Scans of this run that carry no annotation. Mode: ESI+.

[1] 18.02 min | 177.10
strong (>30%): 94.900 135.926 149.022
medium (5-30%): 57.935 59.930 65.041 77.034 93.067 98.959 100.958 107.092 121.032 121.102 135.112

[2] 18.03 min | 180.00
strong (>30%): 68.058 162.135
medium (5-30%): 51.022 66.042 67.053 81.071 96.897 108.079 120.091 152.068

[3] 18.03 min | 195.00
strong (>30%): 77.037 95.049 121.027 149.061 167.070
medium (5-30%): 67.054 91.053 123.080 139.038 152.063 163.072 177.097
weak (<5%): 50.017 65.038 69.032 97.063 97.099 121.063 177.165

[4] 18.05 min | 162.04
strong (>30%): 73.028 116.069
medium (5-30%): 70.067 72.045 91.057 92.061 93.067 98.962 106.072 130.068 132.086 134.108 144.063 146.095
weak (<5%): 78.043

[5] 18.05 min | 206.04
strong (>30%): 131.004 160.097
medium (5-30%): 55.054 73.027 123.078 148.072

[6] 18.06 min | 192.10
strong (>30%): 59.928

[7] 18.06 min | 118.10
strong (>30%): 58.064 59.072
medium (5-30%): 59.930 72.934 76.930
weak (<5%): 57.891 61.926 76.943

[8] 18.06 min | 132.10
strong (>30%): 62.929 90.901
medium (5-30%): 55.934 103.955
weak (<5%): 61.928 103.944

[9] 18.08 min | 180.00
strong (>30%): 67.055 68.057 120.092 124.086 135.122 162.134
medium (5-30%): 77.040 79.060 94.076 108.080 108.087 119.084 136.113

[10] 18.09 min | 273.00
strong (>30%): 55.057 81.070 117.067 123.114 135.112 177.092 217.191
medium (5-30%): 189.160

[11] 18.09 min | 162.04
strong (>30%): 73.029 116.071
medium (5-30%): 91.055 92.059 131.075 143.964 146.083 146.095 147.100
weak (<5%): 58.940 106.074 130.065

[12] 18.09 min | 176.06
strong (>30%): 80.057 81.067 91.054 92.905 93.900 106.074 120.087 134.109 134.926
medium (5-30%): 133.929 147.117

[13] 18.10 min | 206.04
strong (>30%): 131.000
medium (5-30%): 82.980

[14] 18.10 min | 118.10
strong (>30%): 58.065
medium (5-30%): 59.072 59.930 61.928 72.936 76.931
weak (<5%): 57.937 71.928

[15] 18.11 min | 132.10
strong (>30%): 62.929 90.904
medium (5-30%): 55.934 71.929 90.933 103.955
weak (<5%): 61.927 73.938 102.954 132.097

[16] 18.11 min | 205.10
strong (>30%): 56.966 79.051 91.051 117.071 123.079 131.001 149.023
medium (5-30%): 77.041 117.087 135.109 146.102

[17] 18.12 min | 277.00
strong (>30%): 199.024 217.858 224.063 235.169
medium (5-30%): 69.069 161.129

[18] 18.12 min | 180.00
strong (>30%): 79.051 81.064 96.085 108.082 136.124 137.091 162.137
medium (5-30%): 65.036 82.075 92.055 108.076 134.101

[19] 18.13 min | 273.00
strong (>30%): 51.940 164.872

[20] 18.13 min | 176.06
strong (>30%): 57.937 93.899 120.089 133.930 134.928 160.111
medium (5-30%): 92.055 92.898 118.077 134.112

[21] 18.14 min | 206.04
strong (>30%): 57.934 98.975 131.001
medium (5-30%): 56.965 67.050

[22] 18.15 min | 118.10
strong (>30%): 58.065
medium (5-30%): 59.074 59.929 72.938 76.933
weak (<5%): 55.933 56.941 58.945 61.928

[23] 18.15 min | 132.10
strong (>30%): 62.929 90.903
medium (5-30%): 72.937 102.958 103.955
weak (<5%): 55.934 61.943 63.929

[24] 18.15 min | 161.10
strong (>30%): 105.072 117.068 119.084 133.062 133.103 146.087
medium (5-30%): 57.933 67.053 77.042 79.057 91.057 133.068 145.074
weak (<5%): 92.052 103.056 131.059

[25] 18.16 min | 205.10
strong (>30%): 77.037 79.053 93.069 107.085 123.080 149.020
medium (5-30%): 56.968 145.105 184.858

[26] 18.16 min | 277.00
strong (>30%): 109.100 135.112 235.170
medium (5-30%): 131.088

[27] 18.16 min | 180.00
strong (>30%): 108.082
medium (5-30%): 77.039 120.085

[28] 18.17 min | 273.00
strong (>30%): 91.050 125.868 164.876 228.194

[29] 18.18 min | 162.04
strong (>30%): 73.028 116.071
medium (5-30%): 88.073 131.069 134.064 134.082 143.961
weak (<5%): 57.937 70.066 99.974 119.091 146.090 147.108

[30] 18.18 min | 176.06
strong (>30%): 72.938 92.899 93.904 133.927 134.926 160.112 161.117
medium (5-30%): 130.064 146.100

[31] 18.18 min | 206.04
strong (>30%): 56.962 57.069 94.071 131.000 146.970 160.100

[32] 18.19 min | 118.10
strong (>30%): 58.065 59.073
medium (5-30%): 59.928 61.928 72.939 76.932
weak (<5%): 58.940 71.927

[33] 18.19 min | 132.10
strong (>30%): 62.928 90.901
medium (5-30%): 102.954 103.955
weak (<5%): 58.061

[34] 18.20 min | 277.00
strong (>30%): 129.880 199.031 235.848
medium (5-30%): 55.056 135.927 161.059

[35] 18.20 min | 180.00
strong (>30%): 73.027 96.084 108.083

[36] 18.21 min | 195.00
strong (>30%): 77.040 95.048 121.026 149.054 167.066
medium (5-30%): 65.038 93.032 93.068 123.079 133.082 139.038
weak (<5%): 50.013 81.067 89.057 136.043 163.081

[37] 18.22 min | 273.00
strong (>30%): 81.072 93.066 93.081 119.085 228.198 231.850
medium (5-30%): 91.057

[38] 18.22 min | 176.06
strong (>30%): 134.931
medium (5-30%): 93.899 158.038

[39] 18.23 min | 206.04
strong (>30%): 55.052 146.892
medium (5-30%): 57.936 146.979

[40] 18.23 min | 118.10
strong (>30%): 58.066 59.930
medium (5-30%): 57.934 59.073 61.928 72.936 76.932
weak (<5%): 55.935

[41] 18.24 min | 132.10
strong (>30%): 62.928 90.902
medium (5-30%): 55.935 61.928 103.952
weak (<5%): 103.963

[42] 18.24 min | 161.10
strong (>30%): 91.052 93.069 119.081 133.065 133.102 146.083 161.103
medium (5-30%): 55.934 74.929 79.056 131.049

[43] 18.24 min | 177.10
strong (>30%): 94.900 135.929 149.024
medium (5-30%): 59.930 65.041 72.937 77.040 93.033 98.963 121.034 126.967 131.078
weak (<5%): 57.937

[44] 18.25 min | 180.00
strong (>30%): 180.107

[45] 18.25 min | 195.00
strong (>30%): 77.038 95.048 121.029 149.055 167.069
medium (5-30%): 65.041 81.066 91.055 123.077 131.087 163.078 165.074
weak (<5%): 93.033 136.047 137.096

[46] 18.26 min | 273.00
strong (>30%): 81.067 125.872 131.933 156.884 231.860
medium (5-30%): 91.051 119.078 133.096 149.099 164.866

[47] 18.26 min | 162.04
strong (>30%): 73.028 116.068
medium (5-30%): 57.936 91.056 98.957 99.968 115.964
weak (<5%): 58.946 98.961 120.042 146.095

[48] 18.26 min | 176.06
strong (>30%): 93.903 134.925
medium (5-30%): 118.074

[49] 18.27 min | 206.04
strong (>30%): 73.027

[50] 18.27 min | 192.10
strong (>30%): 192.184

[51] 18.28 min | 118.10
strong (>30%): 58.064
medium (5-30%): 59.074 59.929 61.927 72.937 76.932 89.938
weak (<5%): 55.933 58.945 71.927

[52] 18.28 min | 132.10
strong (>30%): 62.929 90.902 103.952
medium (5-30%): 55.933
weak (<5%): 71.931

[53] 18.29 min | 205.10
strong (>30%): 67.056 123.075 145.096 145.968 149.024
medium (5-30%): 91.062 105.067

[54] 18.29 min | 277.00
strong (>30%): 165.050 174.964

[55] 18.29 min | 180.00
strong (>30%): 108.078 152.072

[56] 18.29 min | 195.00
strong (>30%): 77.038 95.048 121.028 149.058 167.068
medium (5-30%): 51.025 57.069 65.037 93.034 123.082 177.093
weak (<5%): 133.091 163.045

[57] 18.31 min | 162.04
strong (>30%): 73.029 116.073
medium (5-30%): 57.935 58.940 70.066 98.963 115.962 120.083 146.098 147.111

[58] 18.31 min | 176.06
strong (>30%): 92.902 93.902 130.069 134.932 160.113

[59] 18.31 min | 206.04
strong (>30%): 146.891 150.021
medium (5-30%): 131.005

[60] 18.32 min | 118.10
strong (>30%): 58.065
medium (5-30%): 59.074 59.929 61.928 71.930 72.936 72.944 76.932 98.963
weak (<5%): 57.936 59.940

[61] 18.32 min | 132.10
strong (>30%): 62.929 90.901 103.956
medium (5-30%): 55.933 61.928 72.935 90.940
weak (<5%): 102.954

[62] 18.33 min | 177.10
strong (>30%): 91.050 94.900 135.928 149.024
medium (5-30%): 59.931 65.039 100.952 135.922 159.078
weak (<5%): 55.933 59.050

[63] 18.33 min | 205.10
strong (>30%): 77.037 91.052 95.086 107.097 118.064 121.095 123.078 149.024 205.100
medium (5-30%): 57.067 145.100

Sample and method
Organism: Mus musculus
Acquired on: ABI Sciex 5600 TripleTOF
Genotype: wild type
Treatment: none (chow diet)
Material: serum
This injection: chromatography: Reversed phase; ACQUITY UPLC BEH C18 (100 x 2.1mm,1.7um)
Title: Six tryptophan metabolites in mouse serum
